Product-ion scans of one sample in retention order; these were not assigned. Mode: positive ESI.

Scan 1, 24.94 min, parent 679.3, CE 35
strong (>30%): 647.2 522.0
medium (5-30%): 464.3 490.1 629.1 508.1 643.2 401.2 611.3 603.2
weak (<5%): 661.1 619.3 337.2 315.3

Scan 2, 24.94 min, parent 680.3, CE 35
strong (>30%): 648.1
medium (5-30%): 523.2 465.3 491.2 630.2 522.4 644.2 509.1
weak (<5%): 612.2 464.2 604.3 490.2 402.3 662.1

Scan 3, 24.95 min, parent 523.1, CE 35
strong (>30%): 347.1

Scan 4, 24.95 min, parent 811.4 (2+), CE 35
strong (>30%): 736.9 680.5
medium (5-30%): 788.4 1165.5 722.7 666.2 679.8 1066.5 1164.6 1166.5 793.7
weak (<5%): 737.9 1222.6 789.1

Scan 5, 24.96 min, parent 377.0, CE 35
strong (>30%): 309.0 307.9

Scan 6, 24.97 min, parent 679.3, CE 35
strong (>30%): 647.1
medium (5-30%): 522.1 464.2 629.2 490.2 643.2 508.0 401.1 611.1
weak (<5%): 603.2 661.1 337.1 315.2 587.1

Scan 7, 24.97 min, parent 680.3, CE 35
strong (>30%): 648.1
medium (5-30%): 523.1 630.1 465.2 491.2 647.5 509.1 522.1 644.3 612.1
weak (<5%): 490.1 464.2 508.1 604.1

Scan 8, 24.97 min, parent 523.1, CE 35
strong (>30%): 347.1

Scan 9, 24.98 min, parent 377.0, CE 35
strong (>30%): 309.0 307.9

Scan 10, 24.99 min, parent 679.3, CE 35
strong (>30%): 647.2 522.1
medium (5-30%): 464.3 490.2 629.2 643.1 508.2 603.2 611.1
weak (<5%): 401.2 661.0 315.2 619.2

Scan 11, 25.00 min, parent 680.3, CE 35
strong (>30%): 648.2
medium (5-30%): 523.1 465.2 491.3 630.2 612.2 522.1 644.2 464.2
weak (<5%): 509.1 490.4 604.1 662.1 402.1

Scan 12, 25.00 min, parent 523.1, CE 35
strong (>30%): 347.1
medium (5-30%): 361.1

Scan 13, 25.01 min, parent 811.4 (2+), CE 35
strong (>30%): 736.7 680.2
medium (5-30%): 737.5 788.4 666.3 723.0 1165.6 680.9 793.6 1164.5 1066.5 1222.5
weak (<5%): 1166.5 1065.4

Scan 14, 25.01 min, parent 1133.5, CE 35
strong (>30%): 1115.9 1040.9 953.6 1085.4 389.3 1089.5

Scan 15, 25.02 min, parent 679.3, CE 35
strong (>30%): 647.2 522.1
medium (5-30%): 464.3 490.2 629.2 508.1 643.1 611.2 401.1 603.3
weak (<5%): 661.2 315.2 619.2 337.2

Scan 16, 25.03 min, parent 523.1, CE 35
strong (>30%): 347.1
medium (5-30%): 361.1

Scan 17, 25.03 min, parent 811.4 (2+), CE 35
strong (>30%): 736.7 680.2 737.4
medium (5-30%): 788.5 723.0 1165.7 681.0 666.5 1164.8 793.7 1222.5 1166.7 1066.4
weak (<5%): 1221.6

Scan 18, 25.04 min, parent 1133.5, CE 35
strong (>30%): 1091.2 866.6 948.9 1089.2 939.1
medium (5-30%): 1053.1

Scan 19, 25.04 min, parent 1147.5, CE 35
strong (>30%): 836.8 1064.1 941.1 1036.5
medium (5-30%): 1027.4 722.7

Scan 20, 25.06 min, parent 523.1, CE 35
strong (>30%): 347.1 361.1

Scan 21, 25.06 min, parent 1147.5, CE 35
strong (>30%): 1000.3
medium (5-30%): 1005.9 991.1

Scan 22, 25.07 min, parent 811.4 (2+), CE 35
strong (>30%): 736.9 680.5
medium (5-30%): 788.5 1165.5 666.2 679.8 722.8 1066.4 793.9 1164.4 1222.5 1065.5
weak (<5%): 1166.5 728.0

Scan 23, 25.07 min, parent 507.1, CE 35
strong (>30%): 331.1

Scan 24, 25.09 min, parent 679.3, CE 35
strong (>30%): 647.2 522.1
medium (5-30%): 464.2 629.2 490.1 661.1 508.0 611.2 643.1 603.1
weak (<5%): 401.2 619.1 587.2 395.4

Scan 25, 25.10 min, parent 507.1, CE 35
strong (>30%): 331.1

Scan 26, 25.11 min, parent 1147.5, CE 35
strong (>30%): 915.7 1127.1 1061.3 1130.8 399.3

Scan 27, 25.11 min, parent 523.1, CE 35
strong (>30%): 361.1 347.1

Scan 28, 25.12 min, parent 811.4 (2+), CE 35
strong (>30%): 736.8 680.2 737.5
medium (5-30%): 788.4 1165.5 722.9 681.0 666.6 793.6 1164.5 665.9 1066.5 1222.6 728.1

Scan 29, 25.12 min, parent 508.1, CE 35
strong (>30%): 332.1 331.1

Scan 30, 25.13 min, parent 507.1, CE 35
strong (>30%): 331.1

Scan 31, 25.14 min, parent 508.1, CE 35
strong (>30%): 332.1 331.1

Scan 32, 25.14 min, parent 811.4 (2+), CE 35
strong (>30%): 736.7 680.2 737.5
medium (5-30%): 788.5 1165.6 680.9 722.9 793.6 1222.6 666.2 1066.6 1166.5 1164.7 728.1

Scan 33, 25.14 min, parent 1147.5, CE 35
strong (>30%): 831.1 637.1 971.2 1115.1
medium (5-30%): 1103.2 762.1

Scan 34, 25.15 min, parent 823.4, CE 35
strong (>30%): 805.1 791.0 647.2 745.4 683.3 659.9 411.8 809.9 423.5 465.3 798.3 629.1 643.5 773.1

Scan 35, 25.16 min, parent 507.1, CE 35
strong (>30%): 331.1

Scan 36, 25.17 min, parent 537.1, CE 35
strong (>30%): 361.1

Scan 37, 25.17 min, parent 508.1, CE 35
strong (>30%): 332.1 331.1

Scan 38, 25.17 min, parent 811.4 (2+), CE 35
strong (>30%): 736.7 680.2
medium (5-30%): 680.9 737.4 788.5 1165.5 666.3 722.8 793.6 1164.6 738.0 1222.5 728.1
weak (<5%): 1066.5

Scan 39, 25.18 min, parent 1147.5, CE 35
strong (>30%): 1000.7 964.1 982.9 1129.9 780.5 1023.1 573.4
medium (5-30%): 823.5

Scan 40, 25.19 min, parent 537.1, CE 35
strong (>30%): 361.1

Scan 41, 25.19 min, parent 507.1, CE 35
strong (>30%): 331.1

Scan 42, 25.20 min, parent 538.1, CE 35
strong (>30%): 362.1 361.1

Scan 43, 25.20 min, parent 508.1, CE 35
strong (>30%): 332.1 331.1

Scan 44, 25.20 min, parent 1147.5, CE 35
strong (>30%): 810.2 1103.2

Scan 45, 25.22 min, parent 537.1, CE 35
strong (>30%): 361.1

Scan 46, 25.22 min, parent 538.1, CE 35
strong (>30%): 362.1 361.1

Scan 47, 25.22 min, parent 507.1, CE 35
strong (>30%): 331.1

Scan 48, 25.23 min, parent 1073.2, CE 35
strong (>30%): 835.5 761.3

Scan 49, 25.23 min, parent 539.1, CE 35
strong (>30%): 362.1 363.1 361.1

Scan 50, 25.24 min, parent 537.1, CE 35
strong (>30%): 361.1

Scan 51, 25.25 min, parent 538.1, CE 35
strong (>30%): 362.1 361.1

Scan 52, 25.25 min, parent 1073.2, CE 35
strong (>30%): 1055.6 1029.2
medium (5-30%): 675.4

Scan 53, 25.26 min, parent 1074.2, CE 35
strong (>30%): 898.0 729.3 793.4 693.3 1056.2 718.1
medium (5-30%): 957.8

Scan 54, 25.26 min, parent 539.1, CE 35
strong (>30%): 363.1 362.2 361.2

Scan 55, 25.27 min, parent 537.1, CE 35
strong (>30%): 361.1

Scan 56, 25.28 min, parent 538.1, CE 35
strong (>30%): 362.1 361.2

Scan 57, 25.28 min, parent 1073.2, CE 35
strong (>30%): 700.4 1030.0 941.2

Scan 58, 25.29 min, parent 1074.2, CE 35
strong (>30%): 1057.9 900.9
medium (5-30%): 533.5

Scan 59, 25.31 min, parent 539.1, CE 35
strong (>30%): 362.1 363.1 361.1

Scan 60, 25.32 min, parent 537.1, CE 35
strong (>30%): 361.1

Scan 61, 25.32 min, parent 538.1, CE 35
strong (>30%): 362.1 361.1

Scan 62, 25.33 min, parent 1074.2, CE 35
strong (>30%): 964.2

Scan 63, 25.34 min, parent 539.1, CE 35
strong (>30%): 363.1 362.1 361.1

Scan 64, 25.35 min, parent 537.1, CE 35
strong (>30%): 361.1

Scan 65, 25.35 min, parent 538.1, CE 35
strong (>30%): 362.1 361.1

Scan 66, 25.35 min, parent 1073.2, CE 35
strong (>30%): 701.9 767.3 888.8 1059.2 790.9

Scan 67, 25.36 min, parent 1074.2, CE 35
strong (>30%): 875.8 909.1 1056.4 651.2
medium (5-30%): 1024.5 910.3

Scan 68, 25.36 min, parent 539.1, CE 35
strong (>30%): 363.1 362.1 361.1

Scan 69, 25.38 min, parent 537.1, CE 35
strong (>30%): 361.1

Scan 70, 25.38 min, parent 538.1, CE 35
strong (>30%): 362.1 361.1

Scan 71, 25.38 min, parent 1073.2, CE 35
strong (>30%): 893.3 1041.4
medium (5-30%): 942.4

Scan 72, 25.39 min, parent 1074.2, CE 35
strong (>30%): 1056.0 1042.5 1036.3 768.4 894.6 836.1 911.9 565.1
medium (5-30%): 792.5

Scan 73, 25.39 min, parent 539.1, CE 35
strong (>30%): 363.1 362.2 361.2

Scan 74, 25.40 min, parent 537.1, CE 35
strong (>30%): 361.1

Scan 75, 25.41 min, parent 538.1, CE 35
strong (>30%): 361.1 362.1

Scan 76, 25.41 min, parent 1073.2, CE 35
strong (>30%): 988.4 346.2 1055.3
medium (5-30%): 896.6 941.2

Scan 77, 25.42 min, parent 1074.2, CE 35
strong (>30%): 764.6 1056.2 1020.3 965.3 750.3
medium (5-30%): 1021.0

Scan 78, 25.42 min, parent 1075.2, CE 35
strong (>30%): 629.3 1025.1 683.9 732.5 1057.1
medium (5-30%): 797.0 808.9

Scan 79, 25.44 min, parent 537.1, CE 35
strong (>30%): 361.1

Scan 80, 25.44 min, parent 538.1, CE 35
strong (>30%): 362.1 361.1

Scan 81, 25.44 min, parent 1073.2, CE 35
strong (>30%): 987.6 1041.2 807.5 1013.0 765.7
medium (5-30%): 939.5 938.1

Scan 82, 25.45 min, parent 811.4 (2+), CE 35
strong (>30%): 736.8 680.2
medium (5-30%): 737.5 788.5 1165.5 666.3 680.9 723.0 1164.6 1222.6 793.8 1066.4 1166.6
weak (<5%): 995.4

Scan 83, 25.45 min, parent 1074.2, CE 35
strong (>30%): 901.7 732.6
medium (5-30%): 954.3 779.6 1055.0

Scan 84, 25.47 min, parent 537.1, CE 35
strong (>30%): 361.1

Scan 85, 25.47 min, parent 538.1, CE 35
strong (>30%): 361.2 362.1

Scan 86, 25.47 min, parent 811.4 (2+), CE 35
strong (>30%): 737.0 680.3
medium (5-30%): 736.4 788.5 722.9 666.4 1165.6 1164.6 1222.6 1066.6 1166.6 1221.5 793.9 728.1

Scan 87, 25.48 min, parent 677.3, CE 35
strong (>30%): 659.3 656.1 627.2 612.9
medium (5-30%): 457.1 645.1 658.7 500.8 561.1 654.1 563.5 514.5 344.0 520.2

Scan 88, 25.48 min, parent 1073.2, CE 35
strong (>30%): 746.9 837.9 631.2 839.2

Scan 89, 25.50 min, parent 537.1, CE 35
strong (>30%): 361.1

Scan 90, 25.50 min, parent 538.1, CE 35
strong (>30%): 362.1 361.1

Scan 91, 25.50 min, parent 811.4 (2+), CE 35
strong (>30%): 736.8 680.2 737.6
medium (5-30%): 788.5 1165.5 680.9 722.8 666.5 793.6 1066.5 1164.4 728.1 1222.6 1166.5
